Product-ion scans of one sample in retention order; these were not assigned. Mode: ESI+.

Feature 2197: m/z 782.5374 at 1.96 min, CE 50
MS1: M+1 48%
n;mz;Height
1;86.0964;0.517
2;183.1493;0.700
3;185.1655;0.058
4;211.1433;0.305
5;229.1544;1.000
6;245.1862;0.084
7;342.2373;0.127
8;365.7883;0.053
9;535.6294;0.052

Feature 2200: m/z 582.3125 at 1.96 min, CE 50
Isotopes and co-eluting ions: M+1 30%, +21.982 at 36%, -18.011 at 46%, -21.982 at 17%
n;mz;Height
1;66.2543;0.154
2;70.0652;0.510
3;72.1216;0.110
4;86.0970;0.128
5;92.1894;0.118
6;189.7819;0.114
7;228.4098;1.000
8;228.4623;0.195

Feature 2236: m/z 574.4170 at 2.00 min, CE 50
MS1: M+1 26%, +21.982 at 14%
n;mz;Height
1;70.0651;0.592
2;86.0965;1.000
3;156.1177;0.229
4;197.0582;0.193

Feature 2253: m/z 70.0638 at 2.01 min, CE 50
n;mz;Height
1;41.0384;0.006
2;43.0541;0.009
3;70.0651;1.000

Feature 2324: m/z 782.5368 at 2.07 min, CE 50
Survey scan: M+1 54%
n;mz;Height
1;86.0965;0.477
2;183.1496;0.748
3;220.0297;0.394
4;229.1550;1.000
5;309.9103;0.370
6;531.3463;0.481

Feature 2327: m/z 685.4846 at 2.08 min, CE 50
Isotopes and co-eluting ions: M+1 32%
n;mz;Height
1;86.0963;0.643
2;127.1577;0.031
3;183.1492;1.000
4;199.1806;0.052
5;211.1443;0.479
6;229.1562;0.042
7;245.1867;0.132
8;342.2400;0.175
9;566.0450;0.039

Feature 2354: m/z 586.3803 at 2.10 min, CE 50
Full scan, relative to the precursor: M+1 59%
n;mz;Height
1;69.9488;0.358
2;70.0650;0.536
3;86.0967;1.000
4;190.8148;0.338
5;219.2719;0.306
6;261.8325;0.407
7;429.9004;0.347
8;513.1963;0.385

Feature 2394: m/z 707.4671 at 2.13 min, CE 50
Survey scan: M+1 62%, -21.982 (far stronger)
n;mz;Height
1;86.0965;0.164
2;86.9549;0.058
3;138.0523;0.066
4;154.0840;0.123
5;182.1127;0.057
6;251.1360;0.360
7;267.1681;0.068
8;364.2210;1.000
9;364.2736;0.089
10;366.2369;0.595

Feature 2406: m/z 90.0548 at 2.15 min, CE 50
n;mz;Height
1;44.0494;1.000
2;90.0550;0.036

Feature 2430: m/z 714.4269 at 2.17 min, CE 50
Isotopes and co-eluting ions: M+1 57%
n;mz;Height
1;86.0962;1.000
2;183.1505;0.099
3;189.1086;0.095
4;199.1815;0.158
5;211.9958;0.102
6;432.7502;0.110

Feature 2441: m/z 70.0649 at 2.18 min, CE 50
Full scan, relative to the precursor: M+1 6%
n;mz;Height
1;43.0541;0.010
2;70.0650;1.000

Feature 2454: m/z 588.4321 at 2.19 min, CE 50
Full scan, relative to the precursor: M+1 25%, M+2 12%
n;mz;Height
1;70.0652;0.395
2;86.0967;1.000
3;117.9680;0.284
4;212.0020;0.278

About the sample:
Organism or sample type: Escherichia coli
MS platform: Thermo Orbitrap Exploris 240
Time: 2 h
Strain: clinical isolate
Dose: 4x MIC
Material: culture supernatant
Data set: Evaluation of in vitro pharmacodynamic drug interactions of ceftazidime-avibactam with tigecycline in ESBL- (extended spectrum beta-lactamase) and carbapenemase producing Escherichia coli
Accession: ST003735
